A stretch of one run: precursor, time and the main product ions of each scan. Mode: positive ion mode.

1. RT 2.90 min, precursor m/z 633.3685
| mass | RA |
| :-: | :-: |
| 89.055 | 978 |
| 133.080 | 398 |
| 155.069 | 256 |
| 239.154 | 267 |
| 319.150 | 239 |
| 343.166 | 784 |
| 344.176 | 1000 |
| 345.182 | 210 |
| 469.523 | 199 |
| 480.177 | 193 |
| 489.147 | 205 |
| 505.797 | 199 |
| 512.243 | 262 |
| 549.255 | 193 |
| 606.823 | 193 |
| 609.376 | 188 |
| 622.359 | 262 |
| 622.848 | 278 |
| 622.946 | 210 |
| 631.261 | 296 |
| 631.751 | 341 |
| 631.835 | 307 |

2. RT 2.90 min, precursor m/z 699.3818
| mass | RA |
| :-: | :-: |
| 89.053 | 71 |
| 123.075 | 77 |
| 133.084 | 132 |
| 177.108 | 103 |
| 356.881 | 77 |
| 394.226 | 82 |
| 402.080 | 64 |
| 439.066 | 55 |
| 481.260 | 62 |
| 572.163 | 78 |
| 594.086 | 59 |
| 644.004 | 71 |
| 656.379 | 75 |
| 679.259 | 53 |
| 681.297 | 53 |
| 689.385 | 64 |
| 695.919 | 53 |
| 696.368 | 223 |
| 696.868 | 151 |
| 697.343 | 96 |
| 697.394 | 75 |
| 699.374 | 1000 |

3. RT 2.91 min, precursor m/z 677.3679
| mass | RA |
| :-: | :-: |
| 89.055 | 93 |
| 133.084 | 78 |
| 173.080 | 20 |
| 177.110 | 40 |
| 195.115 | 21 |
| 331.167 | 36 |
| 337.103 | 94 |
| 349.186 | 35 |
| 365.133 | 66 |
| 375.210 | 32 |
| 452.766 | 21 |
| 525.296 | 29 |
| 589.363 | 20 |
| 613.508 | 22 |
| 666.370 | 93 |
| 666.871 | 40 |
| 667.387 | 38 |
| 674.359 | 166 |
| 674.855 | 142 |
| 675.356 | 38 |
| 675.390 | 83 |
| 677.366 | 1000 |

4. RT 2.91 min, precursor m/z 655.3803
| mass | RA |
| :-: | :-: |
| 89.056 | 643 |
| 133.080 | 460 |
| 155.068 | 325 |
| 177.112 | 762 |
| 195.124 | 373 |
| 233.077 | 254 |
| 233.131 | 262 |
| 239.148 | 444 |
| 316.172 | 468 |
| 334.163 | 254 |
| 337.105 | 492 |
| 338.104 | 1000 |
| 379.132 | 254 |
| 419.218 | 317 |
| 525.527 | 294 |
| 541.607 | 278 |
| 556.753 | 262 |
| 557.664 | 262 |
| 644.870 | 294 |
| 652.271 | 302 |
| 652.340 | 905 |
| 652.841 | 317 |

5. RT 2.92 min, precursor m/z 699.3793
| mass | RA |
| :-: | :-: |
| 89.055 | 89 |
| 133.084 | 53 |
| 133.100 | 32 |
| 180.100 | 49 |
| 221.112 | 33 |
| 233.078 | 37 |
| 309.159 | 36 |
| 331.214 | 36 |
| 394.233 | 37 |
| 414.211 | 35 |
| 438.241 | 36 |
| 548.170 | 34 |
| 591.169 | 33 |
| 593.318 | 33 |
| 688.382 | 114 |
| 689.379 | 69 |
| 696.275 | 48 |
| 696.371 | 202 |
| 696.883 | 125 |
| 697.381 | 109 |
| 697.848 | 57 |
| 699.376 | 1000 |

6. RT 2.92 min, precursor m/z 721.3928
| mass | RA |
| :-: | :-: |
| 133.082 | 138 |
| 151.062 | 61 |
| 157.084 | 106 |
| 180.107 | 72 |
| 183.097 | 74 |
| 245.170 | 62 |
| 285.181 | 67 |
| 303.030 | 84 |
| 308.125 | 62 |
| 319.135 | 61 |
| 393.202 | 76 |
| 419.998 | 61 |
| 454.233 | 66 |
| 513.139 | 76 |
| 641.111 | 57 |
| 645.726 | 59 |
| 688.374 | 114 |
| 711.395 | 74 |
| 718.379 | 168 |
| 718.877 | 237 |
| 719.353 | 86 |
| 721.387 | 1000 |

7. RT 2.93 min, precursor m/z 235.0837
| mass | RA |
| :-: | :-: |
| 105.032 | 75 |
| 217.080 | 45 |
| 233.078 | 1000 |
| 235.083 | 955 |

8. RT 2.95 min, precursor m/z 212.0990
| mass | RA |
| :-: | :-: |
| 105.030 | 276 |
| 106.032 | 21 |
| 149.058 | 1000 |
| 150.061 | 130 |

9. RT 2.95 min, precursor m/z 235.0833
| mass | RA |
| :-: | :-: |
| 145.017 | 45 |
| 192.150 | 45 |
| 215.022 | 64 |
| 233.078 | 1000 |
| 233.145 | 80 |
| 235.087 | 766 |

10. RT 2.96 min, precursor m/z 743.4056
| mass | RA |
| :-: | :-: |
| 89.057 | 42 |
| 133.089 | 48 |
| 177.112 | 52 |
| 283.178 | 53 |
| 287.142 | 76 |
| 331.170 | 44 |
| 393.206 | 51 |
| 404.230 | 42 |
| 496.660 | 40 |
| 525.303 | 66 |
| 533.150 | 44 |
| 569.299 | 37 |
| 586.631 | 43 |
| 662.220 | 49 |
| 692.053 | 48 |
| 732.410 | 102 |
| 732.933 | 45 |
| 739.717 | 39 |
| 740.395 | 148 |
| 740.903 | 183 |
| 741.398 | 101 |
| 743.402 | 1000 |

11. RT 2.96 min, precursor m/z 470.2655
| mass | RA |
| :-: | :-: |
| 160.077 | 24 |
| 182.093 | 34 |
| 208.987 | 22 |
| 233.077 | 20 |
| 252.102 | 22 |
| 261.109 | 85 |
| 263.130 | 33 |
| 271.131 | 20 |
| 271.148 | 21 |
| 280.154 | 19 |
| 283.024 | 24 |
| 344.165 | 21 |
| 345.181 | 409 |
| 346.189 | 40 |
| 372.175 | 37 |
| 397.158 | 22 |
| 406.492 | 24 |
| 452.243 | 21 |
| 454.111 | 22 |
| 468.245 | 23 |
| 468.307 | 42 |
| 470.267 | 1000 |

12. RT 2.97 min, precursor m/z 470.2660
| mass | RA |
| :-: | :-: |
| 126.094 | 69 |
| 166.083 | 39 |
| 178.116 | 38 |
| 180.106 | 80 |
| 181.051 | 35 |
| 254.963 | 50 |
| 261.127 | 38 |
| 272.155 | 33 |
| 287.138 | 33 |
| 345.181 | 194 |
| 346.182 | 49 |
| 346.223 | 35 |
| 380.161 | 50 |
| 383.076 | 49 |
| 447.038 | 34 |
| 458.745 | 35 |
| 459.058 | 46 |
| 467.232 | 35 |
| 467.294 | 78 |
| 468.244 | 38 |
| 468.319 | 38 |
| 470.264 | 1000 |

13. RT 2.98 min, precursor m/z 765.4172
| mass | RA |
| :-: | :-: |
| 89.056 | 69 |
| 123.039 | 39 |
| 133.084 | 106 |
| 180.098 | 67 |
| 221.137 | 70 |
| 250.147 | 38 |
| 319.192 | 61 |
| 336.191 | 42 |
| 415.254 | 52 |
| 437.238 | 61 |
| 525.289 | 40 |
| 536.309 | 38 |
| 602.724 | 44 |
| 632.757 | 43 |
| 640.269 | 61 |
| 726.940 | 42 |
| 762.391 | 70 |
| 762.921 | 87 |
| 763.246 | 46 |
| 763.416 | 52 |
| 763.903 | 54 |
| 765.419 | 1000 |

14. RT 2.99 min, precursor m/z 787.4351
| mass | RA |
| :-: | :-: |
| 89.056 | 557 |
| 131.087 | 386 |
| 133.085 | 543 |
| 177.112 | 543 |
| 197.120 | 386 |
| 221.134 | 600 |
| 231.111 | 500 |
| 266.155 | 400 |
| 324.022 | 443 |
| 338.107 | 486 |
| 354.927 | 486 |
| 365.033 | 500 |
| 383.465 | 572 |
| 462.949 | 500 |
| 565.277 | 400 |
| 576.020 | 443 |
| 714.758 | 515 |
| 724.554 | 414 |
| 733.305 | 486 |
| 784.430 | 1000 |
| 784.953 | 472 |
| 785.435 | 614 |

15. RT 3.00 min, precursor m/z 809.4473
| mass | RA |
| :-: | :-: |
| 89.056 | 235 |
| 111.039 | 73 |
| 133.080 | 118 |
| 163.078 | 84 |
| 184.953 | 84 |
| 243.113 | 82 |
| 435.695 | 71 |
| 464.042 | 93 |
| 505.273 | 75 |
| 507.293 | 77 |
| 540.111 | 84 |
| 582.680 | 100 |
| 644.022 | 102 |
| 687.122 | 91 |
| 728.201 | 112 |
| 735.184 | 68 |
| 798.453 | 80 |
| 806.971 | 75 |
| 807.129 | 96 |
| 807.447 | 166 |
| 807.947 | 98 |
| 809.439 | 1000 |

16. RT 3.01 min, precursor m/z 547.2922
| mass | RA |
| :-: | :-: |
| 186.097 | 79 |
| 233.080 | 365 |
| 249.152 | 77 |
| 253.123 | 94 |
| 267.159 | 84 |
| 281.143 | 107 |
| 292.146 | 77 |
| 293.150 | 82 |
| 305.924 | 84 |
| 337.103 | 1000 |
| 338.108 | 422 |
| 339.117 | 89 |
| 375.089 | 79 |
| 439.111 | 79 |
| 515.526 | 92 |
| 530.249 | 104 |
| 538.270 | 92 |
| 545.102 | 82 |
| 545.195 | 102 |
| 545.289 | 337 |
| 545.627 | 134 |
| 547.294 | 799 |

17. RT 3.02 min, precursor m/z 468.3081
| mass | RA |
| :-: | :-: |
| 93.027 | 38 |
| 136.007 | 29 |
| 168.058 | 50 |
| 178.004 | 32 |
| 180.103 | 208 |
| 187.096 | 34 |
| 188.105 | 38 |
| 191.037 | 46 |
| 233.077 | 34 |
| 234.205 | 31 |
| 238.224 | 38 |
| 245.113 | 32 |
| 285.086 | 29 |
| 291.147 | 39 |
| 303.165 | 55 |
| 345.139 | 42 |
| 346.109 | 39 |
| 347.167 | 69 |
| 407.294 | 43 |
| 424.315 | 42 |
| 466.292 | 65 |
| 468.306 | 1000 |

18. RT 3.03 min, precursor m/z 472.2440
| mass | RA |
| :-: | :-: |
| 115.073 | 63 |
| 128.099 | 53 |
| 168.101 | 114 |
| 180.100 | 1000 |
| 233.075 | 67 |
| 245.074 | 75 |
| 283.128 | 114 |
| 290.157 | 57 |
| 293.187 | 97 |
| 303.169 | 436 |
| 304.160 | 69 |
| 312.959 | 55 |
| 347.162 | 588 |
| 348.161 | 75 |
| 355.254 | 69 |
| 360.106 | 67 |
| 446.707 | 59 |
| 455.153 | 71 |
| 469.300 | 138 |
| 470.201 | 138 |
| 470.273 | 93 |
| 472.241 | 386 |

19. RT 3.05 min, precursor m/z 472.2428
| mass | RA |
| :-: | :-: |
| 162.035 | 84 |
| 168.060 | 115 |
| 180.102 | 814 |
| 181.104 | 209 |
| 213.118 | 122 |
| 249.145 | 97 |
| 275.065 | 84 |
| 299.135 | 84 |
| 303.171 | 906 |
| 304.169 | 191 |
| 305.185 | 120 |
| 330.175 | 89 |
| 344.916 | 102 |
| 347.156 | 1000 |
| 348.163 | 361 |
| 402.083 | 94 |
| 416.179 | 94 |
| 451.060 | 92 |
| 466.927 | 92 |
| 469.241 | 153 |
| 469.279 | 84 |
| 472.246 | 570 |

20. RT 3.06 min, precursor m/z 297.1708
| mass | RA |
| :-: | :-: |
| 83.081 | 70 |
| 84.084 | 158 |
| 125.080 | 72 |
| 126.087 | 1000 |
| 132.079 | 104 |
| 132.966 | 72 |
| 133.100 | 70 |
| 141.089 | 78 |
| 148.078 | 78 |
| 153.034 | 70 |
| 166.095 | 75 |
| 179.091 | 102 |
| 180.140 | 86 |
| 191.145 | 99 |
| 211.124 | 80 |
| 223.126 | 83 |
| 225.132 | 144 |
| 236.135 | 86 |
| 268.944 | 67 |
| 271.139 | 86 |
| 285.163 | 163 |
| 295.092 | 91 |

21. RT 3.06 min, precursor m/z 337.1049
| mass | RA |
| :-: | :-: |
| 126.090 | 12 |
| 147.185 | 9 |
| 168.058 | 12 |
| 181.080 | 9 |
| 233.136 | 8 |
| 249.104 | 17 |
| 252.130 | 9 |
| 270.118 | 9 |
| 272.076 | 9 |
| 276.001 | 9 |
| 307.138 | 10 |
| 317.154 | 17 |
| 318.162 | 9 |
| 325.083 | 9 |
| 325.151 | 53 |
| 325.657 | 27 |
| 326.157 | 191 |
| 326.661 | 64 |
| 327.161 | 27 |
| 328.163 | 9 |
| 335.179 | 25 |
| 337.105 | 1000 |

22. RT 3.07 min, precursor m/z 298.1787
| mass | RA |
| :-: | :-: |
| 83.082 | 384 |
| 99.079 | 72 |
| 124.070 | 77 |
| 126.088 | 1000 |
| 127.090 | 97 |
| 166.083 | 72 |
| 167.100 | 58 |
| 170.067 | 91 |
| 180.098 | 58 |
| 185.110 | 61 |
| 191.167 | 80 |
| 193.122 | 58 |
| 197.107 | 80 |
| 200.151 | 61 |
| 233.166 | 64 |
| 256.102 | 77 |
| 268.164 | 144 |
| 270.138 | 80 |
| 272.149 | 119 |
| 276.115 | 77 |
| 279.158 | 61 |
| 298.180 | 768 |

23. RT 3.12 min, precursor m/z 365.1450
| mass | RA |
| :-: | :-: |
| 113.059 | 645 |
| 127.038 | 578 |
| 169.159 | 645 |
| 181.085 | 534 |
| 206.095 | 689 |
| 221.046 | 555 |
| 223.121 | 467 |
| 229.156 | 645 |
| 241.078 | 489 |
| 249.126 | 578 |
| 251.127 | 578 |
| 254.120 | 511 |
| 258.170 | 467 |
| 265.142 | 489 |
| 277.181 | 555 |
| 293.193 | 578 |
| 305.196 | 622 |
| 327.010 | 778 |
| 332.183 | 734 |
| 347.199 | 489 |
| 363.141 | 489 |
| 363.177 | 1000 |

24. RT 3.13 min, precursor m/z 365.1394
| mass | RA |
| :-: | :-: |
| 137.096 | 29 |
| 176.115 | 31 |
| 188.999 | 29 |
| 191.067 | 38 |
| 216.115 | 34 |
| 217.125 | 28 |
| 221.000 | 46 |
| 227.048 | 41 |
| 243.149 | 36 |
| 251.939 | 40 |
| 261.127 | 35 |
| 269.201 | 33 |
| 297.126 | 36 |
| 305.134 | 30 |
| 305.175 | 28 |
| 305.200 | 33 |
| 307.070 | 28 |
| 308.138 | 34 |
| 313.073 | 35 |
| 356.109 | 36 |
| 363.177 | 65 |
| 365.137 | 1000 |

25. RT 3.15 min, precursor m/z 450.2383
| mass | RA |
| :-: | :-: |
| 107.082 | 30 |
| 180.103 | 37 |
| 193.074 | 35 |
| 263.090 | 28 |
| 293.135 | 30 |
| 325.158 | 67 |
| 326.151 | 27 |
| 334.074 | 36 |
| 349.116 | 31 |
| 352.394 | 30 |
| 355.179 | 28 |
| 359.659 | 36 |
| 363.689 | 33 |
| 372.670 | 29 |
| 429.298 | 34 |
| 430.331 | 1000 |
| 431.338 | 285 |
| 432.349 | 44 |
| 443.178 | 29 |
| 448.251 | 86 |
| 448.344 | 88 |
| 450.239 | 88 |

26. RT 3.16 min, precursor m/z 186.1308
| mass | RA |
| :-: | :-: |
| 75.021 | 58 |
| 77.019 | 63 |
| 99.063 | 63 |
| 114.952 | 48 |
| 117.929 | 39 |
| 145.095 | 63 |
| 145.113 | 73 |
| 162.994 | 51 |
| 163.113 | 1000 |
| 164.112 | 56 |
| 181.130 | 213 |
| 186.131 | 157 |

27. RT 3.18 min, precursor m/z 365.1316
| mass | RA |
| :-: | :-: |
| 97.056 | 532 |
| 133.099 | 468 |
| 167.060 | 468 |
| 168.100 | 596 |
| 187.067 | 638 |
| 202.091 | 511 |
| 217.130 | 532 |
| 253.097 | 659 |
| 278.959 | 681 |
| 299.001 | 468 |
| 300.210 | 553 |
| 304.039 | 532 |
| 304.219 | 553 |
| 315.232 | 468 |
| 320.194 | 681 |
| 322.118 | 723 |
| 337.102 | 511 |
| 341.254 | 468 |
| 342.868 | 490 |
| 349.173 | 808 |
| 350.192 | 532 |
| 363.186 | 1000 |

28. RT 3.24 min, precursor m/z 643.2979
| mass | RA |
| :-: | :-: |
| 139.069 | 150 |
| 295.040 | 160 |
| 303.166 | 145 |
| 313.151 | 180 |
| 329.185 | 1000 |
| 330.189 | 310 |
| 335.186 | 255 |
| 337.100 | 200 |
| 364.225 | 145 |
| 388.276 | 150 |
| 395.194 | 160 |
| 401.030 | 190 |
| 447.672 | 155 |
| 469.261 | 175 |
| 536.537 | 160 |
| 558.168 | 140 |
| 570.292 | 145 |
| 594.330 | 340 |
| 602.035 | 225 |
| 608.763 | 170 |
| 640.966 | 180 |
| 641.183 | 145 |

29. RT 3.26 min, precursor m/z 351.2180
| mass | RA |
| :-: | :-: |
| 136.082 | 59 |
| 148.999 | 63 |
| 167.101 | 49 |
| 180.077 | 74 |
| 223.130 | 55 |
| 267.088 | 40 |
| 268.927 | 61 |
| 279.237 | 51 |
| 291.127 | 49 |
| 293.179 | 44 |
| 296.222 | 55 |
| 303.170 | 49 |
| 309.168 | 74 |
| 309.744 | 57 |
| 310.233 | 53 |
| 313.132 | 49 |
| 317.145 | 51 |
| 327.042 | 53 |
| 331.182 | 44 |
| 332.184 | 76 |
| 349.246 | 46 |
| 351.215 | 1000 |

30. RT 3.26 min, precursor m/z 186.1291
| mass | RA |
| :-: | :-: |
| 107.049 | 56 |
| 107.945 | 66 |
| 125.058 | 83 |
| 127.093 | 93 |
| 143.038 | 91 |
| 144.988 | 81 |
| 145.100 | 260 |
| 159.965 | 58 |
| 163.000 | 73 |
| 163.113 | 1000 |
| 164.114 | 73 |
| 181.098 | 43 |
| 181.122 | 187 |
| 186.128 | 268 |

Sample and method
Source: Homo sapiens
Instrument: maXis
Sample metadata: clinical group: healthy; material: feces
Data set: DrugMetabolism
Tags: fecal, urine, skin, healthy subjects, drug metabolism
